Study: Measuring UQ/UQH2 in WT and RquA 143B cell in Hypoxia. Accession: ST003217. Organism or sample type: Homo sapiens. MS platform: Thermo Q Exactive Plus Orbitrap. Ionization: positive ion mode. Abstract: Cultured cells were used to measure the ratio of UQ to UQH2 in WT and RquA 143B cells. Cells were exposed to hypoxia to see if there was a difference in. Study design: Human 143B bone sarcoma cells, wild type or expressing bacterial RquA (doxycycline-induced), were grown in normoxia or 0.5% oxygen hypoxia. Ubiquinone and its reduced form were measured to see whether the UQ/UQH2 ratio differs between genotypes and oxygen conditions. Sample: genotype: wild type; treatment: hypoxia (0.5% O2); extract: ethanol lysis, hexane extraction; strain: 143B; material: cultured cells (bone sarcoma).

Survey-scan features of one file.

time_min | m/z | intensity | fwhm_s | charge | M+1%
5.19 | 730.559 | 3.6e4 | 2 | - | -
5.19 | 690.198 | 4.1e4 | 3 | - | -
5.20 | 834.575 | 1.4e5 | 6 | - | -
5.20 | 836.594 | 1.1e5 | 3 | - | -
5.20 | 893.709 | 4.2e4 | 31 | - | -
5.20 | 895.722 | 4.1e4 | 8 | - | -
5.20 | 661.670 | 3.9e4 | 3 | - | -
5.20 | 750.644 | 3.6e4 | 6 | - | -
5.20 | 730.570 | 4.5e4 | 5 | - | -
5.21 | 800.646 | 5.4e4 | 1 | - | -
5.21 | 722.596 | 5.2e4 | 5 | 1 | 37
5.21 | 836.616 | 9.1e4 | 1 | - | -
5.21 | 726.597 | 7.4e4 | 3 | - | -
5.21 | 753.566 | 7.2e4 | 8 | - | -
5.22 | 816.573 | 4.0e4 | 2 | - | -
5.22 | 798.654 | 7.0e4 | 1 | - | -
5.22 | 695.701 | 4.2e4 | 5 | - | -
5.22 | 650.417 | 4.1e4 | 5 | 1 | 52
5.23 | 836.595 | 1.2e5 | 1 | - | -
5.23 | 800.654 | 5.3e4 | 12 | - | -
5.23 | 632.415 | 5.0e4 | 4 | 1 | 50
5.23 | 799.669 | 3.9e4 | 6 | - | -
5.23 | 654.650 | 3.6e4 | 7 | - | -
5.24 | 650.873 | 4.4e4 | 4 | - | -
5.24 | 837.626 | 6.2e4 | 2 | - | -
5.24 | 603.626 | 3.9e4 | 28 | - | -
5.24 | 835.613 | 7.6e4 | 5 | - | -
5.25 | 688.601 | 1.3e5 | 4 | 1 | 54
5.25 | 798.631 | 7.7e4 | 4 | - | -
5.25 | 628.377 | 6.8e4 | 4 | 1 | 45
5.25 | 813.618 | 4.3e4 | 4 | - | -
5.25 | 825.679 | 4.1e4 | 2 | - | -
5.25 | 729.524 | 4.3e4 | 10 | - | -
5.26 | 621.641 | 4.8e4 | 4 | - | -
5.26 | 609.646 | 1.5e5 | 3 | - | -
5.27 | 834.600 | 1.1e5 | 2 | - | -
5.27 | 864.691 | 6.6e4 | 1 | 1 | 65
5.27 | 836.618 | 9.6e4 | 2 | 1 | 53
5.27 | 864.682 | 6.3e4 | 21 | - | -
5.28 | 813.593 | 3.6e4 | 2 | - | -
5.28 | 802.630 | 3.8e4 | 3 | - | -
5.29 | 722.602 | 4.2e4 | 34 | - | -
5.30 | 824.674 | 5.8e4 | 24 | 1 | 55
5.30 | 606.616 | 6.2e4 | 10 | 1 | 48
5.31 | 698.620 | 4.8e4 | 3 | - | -
5.32 | 646.638 | 4.5e4 | 1 | - | -
5.32 | 835.613 | 6.5e4 | 1 | - | -
5.32 | 617.630 | 6.5e4 | 7 | - | -
5.32 | 703.567 | 1.5e5 | 4 | 1 | 54
5.33 | 835.592 | 6.3e4 | 1 | - | -
5.33 | 837.612 | 4.7e4 | 2 | - | -
5.34 | 680.682 | 4.6e4 | 4 | - | -
5.34 | 705.595 | 4.5e4 | 12 | - | -
5.34 | 608.573 | 6.3e4 | 2 | - | -
5.34 | 644.619 | 4.2e4 | 4 | - | -
5.35 | 835.611 | 6.9e4 | 2 | - | -
5.35 | 665.459 | 4.3e4 | 19 | - | -
5.36 | 788.884 | 4.6e4 | 2 | - | -
5.36 | 802.640 | 3.9e4 | 6 | - | -
5.36 | 815.630 | 8.4e4 | 54 | - | -
5.36 | 776.633 | 6.4e4 | 16 | - | -
5.36 | 837.612 | 5.3e4 | 6 | - | -
5.37 | 835.593 | 7.9e4 | 3 | - | -
5.37 | 730.567 | 4.7e4 | 9 | - | -
5.39 | 800.659 | 4.7e4 | 2 | 1 | 52
5.39 | 813.671 | 4.0e4 | 2 | - | -
5.39 | 687.649 | 3.9e4 | 5 | - | -
5.39 | 675.649 | 1.0e5 | 6 | - | -
5.40 | 686.644 | 8.2e4 | 5 | - | -
5.40 | 647.654 | 1.3e5 | 7 | - | -
5.41 | 622.651 | 8.6e4 | 3 | 1 | 50
5.41 | 802.635 | 3.9e4 | 1 | - | -
5.42 | 813.686 | 3.7e4 | 1 | - | -
5.44 | 788.897 | 4.4e4 | 11 | - | -
5.45 | 600.459 | 5.3e4 | 4 | - | -
5.46 | 617.641 | 7.0e4 | 19 | - | -
5.46 | 856.590 | 3.9e4 | 22 | - | -
5.46 | 606.618 | 5.8e4 | 31 | - | -
5.46 | 636.636 | 4.0e4 | 3 | - | -
5.47 | 730.557 | 4.1e4 | 7 | - | -
5.47 | 813.593 | 4.3e4 | 6 | - | -
5.48 | 819.584 | 4.5e4 | 1 | - | -
5.48 | 895.724 | 4.1e4 | 21 | - | -
5.48 | 800.658 | 4.8e4 | 7 | - | -
5.50 | 837.616 | 4.9e4 | 4 | - | -
5.52 | 663.685 | 4.2e4 | 10 | - | -
5.52 | 921.758 | 3.7e4 | 16 | - | -
5.53 | 646.641 | 7.0e4 | 12 | - | -
5.53 | 798.630 | 6.8e4 | 14 | - | -
5.54 | 823.640 | 4.1e4 | 8 | - | -
5.55 | 730.549 | 4.2e4 | 4 | - | -
5.55 | 920.761 | 4.0e4 | 10 | - | -
5.55 | 835.594 | 8.3e4 | 7 | - | -
5.55 | 894.723 | 3.7e4 | 5 | - | -
5.55 | 622.622 | 5.4e4 | 7 | - | -
5.55 | 816.572 | 3.9e4 | 2 | - | -
5.56 | 621.633 | 4.5e4 | 10 | - | -
5.56 | 835.615 | 7.2e4 | 1 | - | -
5.58 | 605.606 | 6.2e4 | 1 | - | -
5.58 | 638.671 | 1.1e5 | 5 | - | -
5.58 | 622.633 | 5.1e4 | 6 | - | -
5.58 | 861.671 | 3.6e4 | 16 | - | -
5.59 | 666.680 | 8.6e4 | 8 | 1 | 51
5.60 | 605.622 | 9.5e4 | 8 | - | -
5.60 | 644.626 | 5.3e4 | 21 | - | -
5.60 | 802.614 | 4.4e4 | 5 | 1 | 44
5.61 | 798.533 | 3.9e4 | 2 | 1 | 60
5.61 | 642.660 | 7.2e4 | 97 | - | -
5.62 | 776.656 | 5.9e4 | 3 | - | -
5.62 | 897.739 | 3.9e4 | 10 | 1 | 63
5.63 | 800.659 | 4.7e4 | 7 | - | -
5.63 | 813.622 | 3.8e4 | 1 | - | -
5.64 | 896.737 | 5.0e4 | 7 | - | -
5.65 | 622.622 | 4.5e4 | 9 | - | -
5.65 | 638.649 | 6.6e4 | 3 | - | -
5.65 | 788.899 | 4.2e4 | 21 | 1 | 67
5.66 | 837.617 | 6.1e4 | 22 | - | -
5.66 | 874.792 | 4.3e4 | 44 | - | -
5.66 | 788.884 | 4.0e4 | 2 | 1 | 71
5.66 | 895.713 | 3.6e4 | 2 | - | -
5.66 | 802.630 | 3.8e4 | 2 | - | -
5.66 | 730.546 | 3.7e4 | 4 | - | -
5.66 | 753.555 | 4.1e4 | 48 | - | -
5.66 | 639.647 | 4.0e4 | 16 | - | -
5.67 | 798.656 | 7.2e4 | 3 | - | -
5.70 | 605.606 | 6.3e4 | 2 | - | -
5.70 | 889.690 | 4.4e4 | 2 | - | -
5.70 | 802.627 | 3.7e4 | 2 | - | -
5.70 | 730.562 | 4.5e4 | 11 | - | -
5.70 | 799.663 | 3.7e4 | 6 | - | -
5.71 | 823.644 | 4.8e4 | 6 | - | -
5.71 | 871.585 | 1.1e5 | 4 | - | -
5.71 | 892.556 | 7.4e4 | 4 | 1 | 68
5.71 | 605.606 | 7.2e4 | 1 | - | -
5.71 | 821.624 | 6.7e4 | 74 | - | -
5.71 | 776.636 | 6.5e4 | 36 | - | -
5.71 | 813.598 | 4.8e4 | 2 | - | -
5.71 | 644.622 | 3.9e4 | 2 | - | -
5.73 | 872.587 | 5.4e4 | 4 | 1 | 29
5.73 | 709.547 | 5.9e4 | 6 | - | -
5.73 | 897.738 | 3.6e4 | 6 | - | -
5.74 | 605.607 | 6.2e4 | 49 | - | -
5.74 | 609.579 | 4.1e4 | 38 | - | -
5.74 | 704.560 | 3.8e4 | 2 | - | -
5.75 | 824.670 | 7.3e4 | 12 | - | -
5.75 | 603.525 | 4.5e4 | 11 | - | -
5.76 | 813.598 | 4.9e4 | 3 | - | -
5.76 | 722.512 | 5.7e4 | 14 | - | -
5.76 | 823.645 | 4.1e4 | 16 | - | -
5.77 | 889.692 | 4.3e4 | 5 | - | -
5.77 | 644.628 | 4.3e4 | 19 | - | -
5.77 | 816.599 | 3.7e4 | 2 | - | -
5.77 | 638.642 | 6.3e4 | 21 | - | -
5.77 | 824.651 | 5.5e4 | 3 | - | -
5.77 | 813.669 | 3.7e4 | 1 | - | -
5.78 | 819.593 | 5.6e4 | 36 | - | -
5.78 | 730.551 | 4.2e4 | 3 | - | -
5.79 | 840.518 | 3.6e4 | 2 | - | -
5.79 | 864.680 | 6.7e4 | 5 | - | -
5.79 | 813.602 | 4.7e4 | 2 | - | -
5.79 | 891.693 | 3.9e4 | 31 | - | -
5.80 | 638.650 | 5.5e4 | 1 | - | -
5.81 | 680.692 | 1.6e5 | 10 | - | -
5.81 | 889.697 | 4.0e4 | 2 | 1 | 50
5.82 | 798.630 | 7.9e4 | 41 | - | -
5.82 | 824.677 | 6.4e4 | 2 | - | -
5.84 | 602.622 | 8.2e4 | 76 | 1 | 31
5.84 | 681.696 | 7.7e4 | 9 | - | -
5.84 | 800.662 | 4.5e4 | 2 | - | -
5.84 | 645.475 | 3.8e4 | 12 | - | -
5.84 | 704.557 | 3.7e4 | 1 | - | -
5.84 | 922.770 | 3.6e4 | 2 | - | -
5.84 | 802.625 | 3.9e4 | 1 | - | -
5.84 | 833.577 | 3.8e4 | 56 | - | -
5.85 | 790.615 | 1.1e5 | 41 | - | -
5.85 | 705.598 | 5.0e4 | 52 | - | -
5.85 | 823.640 | 3.7e4 | 1 | - | -
5.86 | 824.650 | 5.2e4 | 1 | - | -
5.86 | 901.639 | 1.0e5 | 5 | 1 | 69
5.87 | 646.646 | 3.7e4 | 1 | - | -
5.87 | 730.555 | 4.3e4 | 3 | - | -
5.88 | 691.543 | 3.6e4 | 64 | - | -
5.90 | 813.669 | 3.9e4 | 3 | - | -
5.90 | 802.628 | 3.7e4 | 2 | - | -
5.90 | 826.557 | 5.2e4 | 50 | - | -
5.90 | 603.527 | 5.0e4 | 31 | - | -
5.90 | 624.625 | 4.8e4 | 8 | 1 | 51
5.90 | 800.639 | 4.1e4 | 7 | - | -
5.90 | 805.572 | 3.7e4 | 22 | - | -
5.91 | 722.494 | 7.5e4 | 56 | - | -
5.91 | 819.592 | 5.7e4 | 43 | - | -
5.91 | 837.620 | 5.3e4 | 4 | - | -
5.91 | 813.613 | 5.0e4 | 3 | - | -
5.91 | 802.607 | 4.4e4 | 2 | 1 | 47
5.91 | 704.570 | 3.9e4 | 6 | - | -
5.91 | 646.634 | 3.7e4 | 6 | 1 | 43
5.91 | 837.611 | 5.3e4 | 2 | - | -
5.92 | 730.567 | 3.8e4 | 1 | - | -
5.93 | 943.715 | 3.8e4 | 7 | - | -
5.93 | 927.739 | 4.8e4 | 6 | 1 | 67
5.93 | 923.789 | 6.1e4 | 6 | 1 | 46
5.93 | 813.669 | 4.0e4 | 4 | - | -
5.95 | 922.783 | 7.0e4 | 6 | - | -
5.96 | 824.652 | 5.9e4 | 28 | - | -
5.96 | 896.742 | 5.1e4 | 7 | - | -
5.97 | 897.747 | 5.0e4 | 6 | - | -
5.97 | 638.637 | 5.3e4 | 1 | - | -
5.97 | 802.604 | 3.9e4 | 3 | - | -
5.97 | 856.591 | 5.3e4 | 31 | 1 | 39
5.97 | 788.884 | 4.5e4 | 1 | 1 | 50
5.98 | 685.554 | 7.4e4 | 6 | 1 | 53
5.98 | 813.605 | 3.7e4 | 1 | - | -
5.98 | 837.617 | 5.2e4 | 10 | - | -
5.99 | 730.552 | 3.8e4 | 1 | - | -
5.99 | 617.632 | 4.0e4 | 1 | - | -
6.01 | 664.694 | 3.7e4 | 7 | - | -
6.01 | 802.599 | 3.6e4 | 1 | - | -
6.01 | 898.762 | 5.4e4 | 11 | - | -
6.01 | 889.694 | 3.8e4 | 14 | - | -
6.01 | 824.539 | 3.6e4 | 13 | - | -
6.02 | 903.731 | 3.6e4 | 10 | - | -
6.02 | 730.562 | 3.6e4 | 2 | - | -
6.03 | 617.643 | 6.6e4 | 83 | - | -
6.03 | 723.505 | 4.4e4 | 71 | - | -
6.03 | 646.631 | 4.0e4 | 6 | 1 | 34
6.03 | 730.553 | 3.9e4 | 1 | - | -
6.03 | 805.568 | 3.7e4 | 14 | - | -
6.04 | 877.714 | 3.8e4 | 11 | - | -
6.05 | 788.896 | 3.6e4 | 7 | - | -
6.05 | 872.767 | 4.5e4 | 10 | - | -
6.05 | 840.510 | 4.5e4 | 23 | - | -
6.05 | 802.588 | 3.9e4 | 2 | - | -
6.06 | 813.601 | 4.3e4 | 6 | - | -
6.07 | 825.693 | 3.8e4 | 11 | - | -
6.07 | 823.644 | 3.7e4 | 7 | - | -
6.07 | 815.645 | 6.8e4 | 3 | - | -
6.07 | 730.554 | 3.8e4 | 2 | - | -
6.07 | 799.678 | 4.2e4 | 4 | - | -
6.11 | 799.656 | 3.6e4 | 2 | - | -
6.13 | 800.658 | 3.9e4 | 3 | 1 | 49
6.13 | 815.634 | 6.5e4 | 8 | - | -
6.14 | 624.608 | 4.7e4 | 2 | - | -
6.16 | 893.704 | 4.5e4 | 30 | - | -
6.16 | 864.678 | 3.7e4 | 24 | - | -
6.17 | 924.799 | 3.6e4 | 3 | - | -
6.18 | 800.552 | 3.6e4 | 8 | - | -
6.18 | 837.624 | 4.7e4 | 1 | - | -
6.18 | 644.630 | 3.9e4 | 6 | - | -
6.18 | 730.543 | 3.8e4 | 6 | - | -
6.18 | 919.717 | 3.8e4 | 13 | - | -
6.19 | 837.614 | 4.6e4 | 1 | - | -
6.20 | 895.720 | 3.7e4 | 23 | - | -
6.20 | 898.767 | 5.0e4 | 9 | 1 | 59
6.20 | 924.800 | 4.2e4 | 6 | 1 | 67
6.20 | 788.892 | 3.7e4 | 5 | - | -
6.21 | 824.544 | 4.0e4 | 9 | - | -
6.21 | 903.739 | 4.1e4 | 9 | 1 | 68
6.21 | 802.597 | 3.8e4 | 2 | - | -
6.22 | 608.572 | 8.2e4 | 86 | 1 | 47
6.22 | 624.616 | 5.3e4 | 14 | - | -
6.22 | 837.618 | 5.1e4 | 3 | - | -
6.22 | 636.582 | 3.9e4 | 2 | - | -
6.22 | 813.602 | 4.3e4 | 4 | - | -
6.23 | 687.567 | 6.2e4 | 7 | - | -
6.23 | 639.625 | 4.0e4 | 5 | - | -
6.23 | 815.613 | 4.0e4 | 1 | - | -
6.24 | 752.551 | 4.6e4 | 21 | - | -
6.26 | 877.718 | 3.7e4 | 10 | - | -
6.26 | 666.625 | 3.9e4 | 7 | - | -
6.26 | 700.519 | 5.9e4 | 13 | - | -
6.28 | 788.886 | 3.6e4 | 4 | - | -
6.30 | 815.629 | 7.1e4 | 10 | - | -
6.30 | 624.614 | 5.3e4 | 12 | - | -
6.31 | 800.639 | 3.7e4 | 21 | 1 | 41
6.31 | 824.545 | 3.8e4 | 3 | - | -
6.31 | 856.586 | 3.6e4 | 5 | - | -
6.31 | 889.698 | 3.6e4 | 1 | 1 | 52
6.33 | 824.549 | 5.0e4 | 2 | - | -
6.35 | 788.891 | 3.6e4 | 2 | - | -
6.37 | 788.882 | 3.6e4 | 1 | - | -
6.38 | 668.620 | 8.0e4 | 37 | - | -
6.38 | 837.617 | 5.2e4 | 10 | - | -
6.41 | 837.612 | 3.6e4 | 2 | - | -
6.41 | 824.657 | 3.6e4 | 9 | - | -
6.42 | 837.620 | 5.0e4 | 11 | - | -
6.42 | 813.598 | 3.6e4 | 3 | - | -
6.44 | 826.558 | 4.4e4 | 14 | - | -
6.45 | 669.624 | 3.9e4 | 36 | - | -
6.46 | 624.612 | 5.8e4 | 15 | - | -
6.47 | 804.563 | 5.1e4 | 31 | - | -
6.47 | 788.888 | 4.1e4 | 5 | - | -
6.47 | 905.753 | 3.6e4 | 15 | 1 | 53
6.49 | 896.722 | 4.3e4 | 12 | - | -
6.52 | 874.789 | 6.0e4 | 9 | - | -
6.52 | 921.737 | 4.0e4 | 19 | 1 | 78
6.52 | 895.716 | 7.2e4 | 12 | - | -
6.52 | 815.628 | 5.6e4 | 26 | - | -
6.52 | 879.744 | 5.4e4 | 8 | 1 | 58
6.53 | 854.720 | 4.3e4 | 7 | 1 | 44
6.54 | 736.559 | 7.1e4 | 203 | - | -
6.54 | 853.726 | 8.4e4 | 8 | - | -
6.54 | 848.783 | 5.5e4 | 8 | - | -
6.54 | 869.699 | 5.5e4 | 9 | 1 | 59
6.57 | 836.239 | 1.4e5 | 8 | 1 | 43
6.57 | 822.765 | 4.4e4 | 5 | 1 | 54
6.57 | 822.620 | 3.9e4 | 1 | - | -
6.57 | 644.632 | 3.7e4 | 52 | - | -
6.57 | 827.709 | 8.3e4 | 7 | 1 | 51
6.57 | 843.695 | 4.6e4 | 7 | - | -
6.58 | 822.642 | 4.3e4 | 1 | - | -
6.59 | 879.610 | 4.4e4 | 3 | - | -
6.64 | 801.703 | 3.8e4 | 3 | - | -
6.66 | 788.891 | 4.3e4 | 25 | - | -
6.67 | 667.641 | 3.6e4 | 38 | - | -
6.67 | 837.614 | 3.9e4 | 9 | - | -
6.69 | 666.638 | 7.9e4 | 39 | - | -
6.70 | 660.666 | 3.8e4 | 10 | - | -
6.71 | 624.607 | 4.7e4 | 1 | - | -
6.72 | 819.598 | 4.1e4 | 14 | - | -
6.72 | 837.623 | 4.0e4 | 5 | - | -
6.72 | 893.704 | 3.6e4 | 20 | - | -
6.73 | 629.631 | 8.8e4 | 3 | - | -
6.73 | 603.528 | 4.6e4 | 20 | - | -
6.73 | 664.617 | 3.7e4 | 34 | - | -
6.74 | 835.605 | 5.6e4 | 1 | - | -
6.74 | 638.610 | 1.4e5 | 39 | - | -
6.74 | 822.650 | 4.6e4 | 2 | - | -
6.76 | 696.651 | 5.0e4 | 36 | - | -
6.76 | 603.533 | 4.0e4 | 2 | - | -
6.76 | 639.616 | 6.8e4 | 36 | - | -
6.76 | 722.494 | 4.2e4 | 3 | - | -
6.77 | 879.617 | 4.7e4 | 15 | - | -
6.78 | 624.623 | 4.1e4 | 1 | - | -
6.81 | 624.618 | 4.5e4 | 11 | 1 | 50
6.81 | 837.613 | 4.4e4 | 2 | - | -
6.81 | 722.513 | 4.2e4 | 2 | - | -
6.82 | 837.623 | 4.0e4 | 1 | - | -
6.83 | 722.494 | 3.8e4 | 6 | - | -
6.84 | 629.626 | 7.1e4 | 1 | - | -
6.87 | 638.625 | 6.6e4 | 45 | - | -
6.87 | 660.665 | 4.1e4 | 22 | 1 | 45
6.92 | 788.891 | 3.8e4 | 4 | - | -
6.95 | 804.561 | 4.4e4 | 17 | - | -
6.98 | 709.517 | 4.0e4 | 183 | - | -
6.99 | 907.775 | 7.1e4 | 8 | 1 | 70
6.99 | 923.747 | 6.6e4 | 7 | 1 | 60
6.99 | 815.623 | 4.7e4 | 16 | - | -
6.99 | 788.894 | 4.1e4 | 29 | - | -
6.99 | 893.708 | 4.1e4 | 7 | - | -
6.99 | 813.612 | 3.9e4 | 22 | - | -
6.99 | 899.735 | 3.9e4 | 8 | - | -
6.99 | 722.492 | 3.8e4 | 5 | - | -
6.99 | 902.832 | 3.7e4 | 9 | - | -
7.02 | 624.613 | 4.0e4 | 6 | - | -
7.03 | 883.763 | 4.2e4 | 7 | - | -
7.03 | 877.823 | 4.9e4 | 3 | 1 | 34
7.03 | 897.731 | 1.3e5 | 7 | 1 | 57
7.03 | 882.758 | 1.3e5 | 7 | - | -
7.03 | 876.807 | 8.8e4 | 8 | - | -
7.10 | 846.296 | 3.6e4 | 6 | 1 | 86
7.12 | 850.795 | 9.5e4 | 7 | 1 | 59
7.12 | 722.493 | 3.7e4 | 1 | - | -
7.13 | 873.717 | 4.1e4 | 7 | - | -
7.13 | 871.716 | 1.4e5 | 8 | 1 | 60
7.14 | 617.644 | 4.5e4 | 5 | - | -
7.16 | 837.616 | 4.7e4 | 25 | - | -
7.16 | 624.612 | 3.9e4 | 6 | - | -
7.16 | 915.786 | 4.1e4 | 9 | - | -
7.21 | 624.609 | 3.7e4 | 2 | - | -
7.22 | 722.492 | 3.6e4 | 4 | - | -
7.23 | 845.703 | 5.6e4 | 7 | - | -
7.23 | 829.727 | 5.2e4 | 7 | 1 | 64
7.27 | 617.644 | 4.7e4 | 6 | - | -
7.30 | 856.578 | 3.6e4 | 20 | - | -
7.32 | 813.614 | 3.8e4 | 22 | - | -
7.32 | 722.512 | 3.7e4 | 2 | - | -
7.33 | 629.634 | 8.4e4 | 46 | - | -
7.33 | 602.624 | 6.3e4 | 88 | - | -
7.33 | 804.561 | 4.3e4 | 35 | 1 | 61
7.34 | 722.493 | 3.9e4 | 9 | - | -
7.37 | 798.636 | 3.7e4 | 1 | - | -
7.40 | 815.627 | 5.8e4 | 30 | - | -
7.40 | 826.559 | 5.7e4 | 25 | 1 | 48
7.40 | 617.644 | 5.1e4 | 8 | - | -
7.40 | 790.540 | 4.4e4 | 19 | - | -
7.40 | 850.535 | 4.3e4 | 24 | - | -
7.40 | 660.665 | 4.1e4 | 13 | - | -
7.40 | 624.610 | 4.0e4 | 7 | 1 | 51
7.40 | 722.513 | 3.8e4 | 2 | - | -
7.45 | 776.653 | 5.1e4 | 1 | - | -
7.47 | 869.746 | 4.0e4 | 7 | - | -
7.48 | 804.553 | 3.7e4 | 1 | - | -
7.49 | 624.614 | 3.6e4 | 9 | - | -
7.49 | 895.717 | 4.7e4 | 16 | - | -
7.49 | 893.700 | 4.0e4 | 14 | - | -
7.50 | 652.664 | 4.0e4 | 47 | 1 | 55
7.50 | 617.645 | 4.4e4 | 5 | - | -
7.50 | 617.634 | 3.6e4 | 2 | - | -
7.51 | 917.807 | 5.4e4 | 9 | - | -
7.53 | 918.808 | 3.6e4 | 8 | - | -
